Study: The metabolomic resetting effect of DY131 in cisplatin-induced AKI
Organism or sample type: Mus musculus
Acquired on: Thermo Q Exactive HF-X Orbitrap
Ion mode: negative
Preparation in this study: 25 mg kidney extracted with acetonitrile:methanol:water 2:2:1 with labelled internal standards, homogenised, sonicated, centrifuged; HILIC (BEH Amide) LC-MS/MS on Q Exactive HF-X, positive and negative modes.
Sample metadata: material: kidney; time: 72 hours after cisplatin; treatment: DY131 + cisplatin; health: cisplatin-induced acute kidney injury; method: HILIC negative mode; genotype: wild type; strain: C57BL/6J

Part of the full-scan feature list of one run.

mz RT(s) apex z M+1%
191.988 6 2.1e4 - -
220.146 9 1.5e4 - -
368.207 9 1.3e4 - -
221.030 11 3.4e4 - -
257.960 11 2.6e4 - -
150.022 11 2.1e4 - -
293.891 11 1.9e4 - -
184.036 11 1.5e4 - -
328.184 13 2.3e4 - -
230.015 14 1.5e4 - -
184.937 14 1.5e4 - -
160.039 15 2.2e4 - -
235.181 15 2.1e4 - -
168.102 15 1.7e4 - -
253.092 16 1.8e4 - -
191.055 16 1.6e4 - -
211.081 16 1.6e4 - -
221.066 17 3.5e4 - -
347.037 17 1.5e4 - -
253.217 18 2.5e4 - -
194.081 19 1.5e4 - -
258.957 21 2.1e4 - -
96.959 27 2.2e5 - -
179.037 29 1.6e5 - -
149.008 31 2.0e5 - -
244.028 31 1.3e5 - -
224.027 31 1.0e5 - -
685.539 32 2.0e5 1 65
827.616 32 1.2e5 - -
154.036 33 1.6e5 - -
115.919 34 1.9e5 - -
128.034 34 8.8e4 - -
285.222 35 2.4e5 - -
82.953 35 2.2e5 - -
734.475 35 2.1e5 1 42
144.044 41 2.1e5 - -
339.200 43 1.4e5 - -
121.971 43 1.4e5 - -
297.152 44 1.9e5 - -
482.120 44 1.9e5 - -
73.028 44 1.7e5 - -
377.236 44 1.1e5 - -
179.037 45 1.2e5 - -
375.220 46 1.2e5 - -
207.050 46 1.1e5 - -
147.029 46 1.1e5 - -
126.030 46 1.0e5 - -
80.964 46 8.4e4 - -
105.959 46 5.5e4 - -
102.018 47 2.3e5 - -
155.960 47 1.5e5 - -
161.045 47 9.6e4 - -
166.993 48 1.7e5 - -
135.044 48 1.6e5 - -
125.928 48 1.6e5 - -
139.937 48 1.6e5 - -
745.500 48 1.4e5 - -
163.017 48 9.8e4 - -
109.941 48 8.8e4 - -
112.050 49 2.4e5 - -
152.985 49 1.2e5 - -
188.019 50 1.8e5 - -
149.985 51 5.5e4 - -
131.993 51 3.1e4 - -
319.228 52 1.8e5 - -
175.017 52 1.8e5 - -
225.007 52 1.7e5 - -
155.107 52 6.5e4 - -
481.100 52 5.2e4 - -
193.008 52 4.4e4 - -
204.050 53 1.6e5 - -
172.024 53 1.4e5 - -
448.246 53 1.2e5 - -
221.081 53 1.2e5 - -
169.122 53 1.0e5 - -
117.927 53 7.2e4 - -
350.965 53 6.0e4 - -
142.013 53 5.6e4 - -
825.581 53 5.4e4 - -
233.154 53 4.7e4 - -
891.592 53 4.6e4 - -
351.963 53 1.6e5 - -
349.962 53 1.1e5 - -
347.963 53 7.4e4 - -
827.598 53 6.8e4 - -
348.964 53 4.9e4 - -
355.966 53 3.3e4 - -
823.562 53 3.3e4 - -
241.011 53 3.2e4 - -
175.024 54 1.9e5 - -
430.242 54 7.6e4 - -
192.102 54 6.3e4 - -
423.238 54 5.0e4 - -
186.040 54 3.8e4 - -
250.145 54 3.5e4 - -
133.001 54 3.1e4 - -
787.511 55 6.6e4 - -
103.002 55 5.5e4 - -
228.990 55 4.3e4 - -
183.004 55 2.9e4 - -
